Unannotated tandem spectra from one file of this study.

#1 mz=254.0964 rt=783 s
#m/z (Th);abundance
253.0886;2
254.0964;100
